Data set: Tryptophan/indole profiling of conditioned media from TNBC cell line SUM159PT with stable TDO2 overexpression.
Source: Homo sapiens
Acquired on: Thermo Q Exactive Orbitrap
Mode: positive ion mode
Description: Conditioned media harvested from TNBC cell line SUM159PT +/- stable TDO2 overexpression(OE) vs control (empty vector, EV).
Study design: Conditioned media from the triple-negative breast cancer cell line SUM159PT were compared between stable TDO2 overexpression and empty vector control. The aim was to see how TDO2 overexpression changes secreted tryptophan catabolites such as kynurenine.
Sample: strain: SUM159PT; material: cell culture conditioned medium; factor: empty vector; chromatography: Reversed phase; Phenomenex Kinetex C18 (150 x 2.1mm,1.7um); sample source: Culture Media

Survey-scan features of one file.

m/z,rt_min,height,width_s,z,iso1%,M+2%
144.065,1.17,2.3e5,2,-,-,-
91.027,1.17,1.5e5,43,-,-,-
94.545,1.17,9.0e4,22,-,-,-
123.049,1.17,5.2e4,5,-,-,-
100.014,1.17,1.8e4,15,-,-,-
91.524,1.17,1.6e4,18,-,-,-
160.076,1.18,2.1e5,2,1,11,-
215.139,1.18,1.6e5,3,-,-,-
177.102,1.18,4.6e4,2,-,-,-
114.558,1.18,3.9e4,6,-,-,-
132.531,1.18,1.9e4,3,-,-,-
103.095,1.18,1.7e4,15,-,-,-
137.082,1.18,1.5e4,19,-,-,-
140.995,1.18,1.4e4,4,-,-,-
146.961,1.18,1.3e4,10,-,-,-
220.063,1.19,3.8e4,3,-,-,-
164.093,1.19,3.4e4,2,-,-,-
295.060,1.19,3.1e4,2,-,-,-
72.937,1.19,2.2e4,28,-,-,-
112.520,1.19,1.7e4,6,-,-,-
166.981,1.19,1.4e4,12,-,-,-
195.968,1.19,1.3e4,4,-,-,-
294.000,1.19,1.2e4,4,-,-,-
162.022,1.19,4.9e4,2,-,-,-
159.076,1.19,1.9e4,2,-,-,-
193.930,1.19,1.4e4,13,-,-,-
110.522,1.20,1.9e5,4,-,-,-
192.069,1.20,4.0e4,2,-,-,-
128.082,1.20,1.6e4,6,-,-,-
199.133,1.20,1.3e4,19,-,-,-
77.999,1.21,6.4e4,32,-,-,-
201.073,1.21,4.2e4,2,-,-,-
228.232,1.21,2.2e4,33,-,-,-
238.129,1.21,1.9e4,16,-,-,-
83.049,1.21,1.4e4,11,-,-,-
196.016,1.21,6.9e4,9,-,-,-
94.547,1.21,6.5e4,18,-,-,-
162.002,1.21,3.1e4,40,-,-,-
140.951,1.21,2.0e4,16,-,-,-
192.990,1.21,1.8e4,20,-,-,-
109.515,1.21,1.7e4,3,-,-,-
215.979,1.21,1.5e4,3,-,-,-
149.966,1.21,1.4e4,4,-,-,-
365.883,1.21,1.4e4,7,-,-,-
115.095,1.21,1.3e4,6,-,-,-
210.061,1.21,1.2e4,5,-,-,-
117.102,1.21,1.2e4,4,-,-,-
133.101,1.21,1.1e4,3,-,-,-
157.988,1.21,1.1e4,6,-,-,-
113.959,1.22,1.1e4,4,-,-,-
200.091,1.23,9.6e4,3,-,-,-
218.102,1.23,4.5e4,2,-,-,-
172.097,1.23,4.0e4,3,-,-,-
271.074,1.23,2.4e4,5,-,-,-
200.996,1.23,1.3e4,4,-,-,-
182.081,1.25,1.2e5,3,-,-,-
113.034,1.25,5.1e4,2,-,-,-
297.108,1.26,2.6e5,2,-,-,-
100.112,1.26,7.8e4,2,-,-,-
164.037,1.26,6.3e4,2,-,-,-
122.027,1.26,3.8e4,2,-,-,-
102.037,1.26,1.9e4,4,-,-,-
157.086,1.26,1.9e4,9,-,-,-
211.073,1.27,3.4e4,2,-,-,-
110.017,1.27,1.1e4,3,-,-,-
99.014,1.28,1.6e5,31,-,-,-
311.123,1.28,1.3e5,2,-,-,-
92.522,1.28,5.6e4,39,-,-,-
459.171,1.28,2.5e4,2,-,-,-
119.014,1.28,1.5e4,11,-,-,-
157.974,1.28,1.4e4,9,-,-,-
118.090,1.28,1.2e4,6,-,-,-
216.018,1.28,1.1e4,5,-,-,-
137.060,1.28,1.1e4,5,-,-,-
276.144,1.29,4.8e4,2,-,-,-
196.600,1.29,3.3e4,2,-,-,-
115.039,1.29,3.0e4,7,-,-,-
110.024,1.29,1.5e4,8,-,-,-
133.101,1.29,1.1e4,3,-,-,-
298.114,1.30,2.0e5,2,-,-,-
152.057,1.30,1.7e5,2,-,-,-
125.107,1.30,1.8e4,32,-,-,-
197.103,1.30,1.8e4,19,-,-,-
160.076,1.31,4.8e5,2,1,9,-
194.048,1.31,3.3e4,2,-,-,-
128.107,1.31,1.7e4,20,-,-,-
115.095,1.31,1.2e4,3,-,-,-
131.011,1.31,1.1e4,5,-,-,-
120.023,1.31,4.4e5,37,-,-,-
131.974,1.31,3.5e5,32,-,-,-
247.128,1.31,2.3e5,2,-,-,-
148.018,1.31,2.3e5,43,-,-,-
110.522,1.31,1.9e5,8,-,-,-
139.050,1.31,1.0e5,8,-,-,-
150.014,1.31,8.9e4,42,-,-,-
111.968,1.31,8.0e4,43,-,-,-
354.114,1.31,2.8e4,2,-,-,-
188.997,1.31,2.4e4,23,-,-,-
245.095,1.31,1.7e4,9,-,-,-
185.984,1.31,1.6e4,5,-,-,-
